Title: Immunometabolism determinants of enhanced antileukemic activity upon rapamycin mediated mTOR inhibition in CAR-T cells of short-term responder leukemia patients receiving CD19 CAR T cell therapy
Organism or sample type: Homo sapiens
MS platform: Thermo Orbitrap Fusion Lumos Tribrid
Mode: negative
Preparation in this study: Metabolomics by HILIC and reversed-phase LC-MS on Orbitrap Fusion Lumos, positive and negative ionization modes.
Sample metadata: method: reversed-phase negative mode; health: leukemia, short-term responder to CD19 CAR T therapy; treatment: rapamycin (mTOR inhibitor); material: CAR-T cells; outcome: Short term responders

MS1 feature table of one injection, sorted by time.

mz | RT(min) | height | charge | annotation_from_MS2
796.9649 | 1.10 | 1.2e6 | - |
904.7693 | 1.10 | 1.1e6 | - |
484.8707 | 1.10 | 1.1e6 | - |
728.9778 | 1.10 | 1.1e6 | - |
972.7563 | 1.10 | 1.1e6 | - |
660.9904 | 1.10 | 1.1e6 | - |
780.8274 | 1.10 | 1.0e6 | - |
984.9532 | 1.10 | 1.0e6 | - |
768.7946 | 1.10 | 1.0e6 | - |
836.7814 | 1.10 | 9.9e5 | - |
700.8070 | 1.10 | 9.4e5 | - |
918.8037 | 1.10 | 9.3e5 | - |
685.8652 | 1.10 | 9.1e5 | - |
787.8462 | 1.10 | 8.6e5 | - |
693.8519 | 1.10 | 8.4e5 | - |
795.8330 | 1.10 | 8.1e5 | - |
864.9522 | 1.10 | 8.1e5 | - |
950.7955 | 1.10 | 8.0e5 | - |
829.8265 | 1.10 | 7.6e5 | - |
986.7906 | 1.10 | 7.4e5 | - |
305.0791 | 1.11 | 1.1e7 | - | C8H18N2O4S [M-H+HCOONa]-
254.9264 | 1.11 | 8.6e6 | - |
322.9139 | 1.11 | 6.7e6 | - |
390.9012 | 1.11 | 5.7e6 | - |
238.9317 | 1.11 | 5.3e6 | - |
306.9193 | 1.11 | 5.2e6 | - |
458.8890 | 1.11 | 5.1e6 | - |
510.8813 | 1.11 | 5.0e6 | - |
578.8689 | 1.11 | 4.9e6 | - |
373.0662 | 1.11 | 4.3e6 | - |
374.9064 | 1.11 | 4.2e6 | - |
526.8760 | 1.11 | 3.8e6 | - |
646.8567 | 1.11 | 3.6e6 | 1 |
714.8437 | 1.11 | 3.0e6 | - |
548.8581 | 1.11 | 2.2e6 | - |
308.9163 | 1.11 | 1.9e6 | - |
580.8664 | 1.11 | 1.7e6 | - |
240.9287 | 1.11 | 1.5e6 | - |
594.8644 | 1.11 | 1.4e6 | - |
594.8422 | 1.11 | 1.4e6 | - |
662.8305 | 1.11 | 1.3e6 | - |
542.8501 | 1.11 | 1.2e6 | - |
632.8198 | 1.11 | 1.2e6 | - |
338.8881 | 1.11 | 9.9e5 | - |
716.8421 | 1.11 | 8.6e5 | - |
480.8707 | 1.11 | 7.9e5 | - |
237.0915 | 1.12 | 2.4e7 | 1 | C8H18N2O4S [M-H]-
164.9570 | 1.12 | 8.1e6 | - |
102.9568 | 1.12 | 4.3e6 | - |
232.9445 | 1.12 | 3.7e6 | - |
104.9539 | 1.12 | 1.9e6 | - |
225.0616 | 1.12 | 1.5e6 | - |
532.8418 | 1.12 | 9.4e5 | - |
234.8690 | 1.13 | 3.2e6 | - |
236.8660 | 1.13 | 2.1e6 | - |
497.1722 | 1.13 | 1.1e6 | - |
342.8745 | 1.13 | 7.4e5 | - |
295.0502 | 1.15 | 8.6e6 | 1 |
274.8871 | 1.15 | 8.4e6 | - |
357.0504 | 1.15 | 7.6e6 | 1 |
212.8869 | 1.15 | 6.3e6 | - |
332.8460 | 1.15 | 5.9e6 | - |
394.8460 | 1.15 | 5.7e6 | - |
124.0074 | 1.15 | 5.3e6 | - |
214.8840 | 1.15 | 4.0e6 | - |
272.8425 | 1.15 | 4.0e6 | - |
334.8430 | 1.15 | 3.9e6 | - |
270.8455 | 1.15 | 3.7e6 | - |
390.8045 | 1.15 | 3.5e6 | - |
392.8016 | 1.15 | 3.4e6 | - |
415.0093 | 1.15 | 3.2e6 | - |
477.0093 | 1.15 | 3.2e6 | 1 |
330.8015 | 1.15 | 3.0e6 | - |
452.8050 | 1.15 | 2.8e6 | - |
276.8841 | 1.15 | 2.5e6 | - |
534.9677 | 1.15 | 2.0e6 | - |
145.0620 | 1.15 | 1.9e6 | - |
396.8436 | 1.15 | 1.8e6 | - |
454.8024 | 1.15 | 1.7e6 | - |
450.7605 | 1.15 | 1.7e6 | - |
596.9685 | 1.15 | 1.7e6 | - |
150.8868 | 1.15 | 1.6e6 | - |
514.8049 | 1.15 | 1.6e6 | - |
256.8766 | 1.15 | 1.6e6 | - |
152.8839 | 1.15 | 1.5e6 | - |
474.7866 | 1.15 | 1.5e6 | - |
416.8283 | 1.15 | 1.5e6 | - |
353.0088 | 1.15 | 1.4e6 | - |
181.9661 | 1.15 | 1.4e6 | - |
332.7985 | 1.15 | 1.4e6 | - |
274.8397 | 1.15 | 1.3e6 | - |
455.0277 | 1.15 | 1.2e6 | - |
510.7632 | 1.15 | 1.2e6 | - |
210.8424 | 1.15 | 1.2e6 | - |
417.0066 | 1.15 | 1.1e6 | - |
478.8283 | 1.15 | 1.1e6 | - |
574.9861 | 1.15 | 1.1e6 | - |
363.9254 | 1.15 | 1.0e6 | - |
536.7868 | 1.15 | 1.0e6 | - |
394.7986 | 1.15 | 9.9e5 | - |
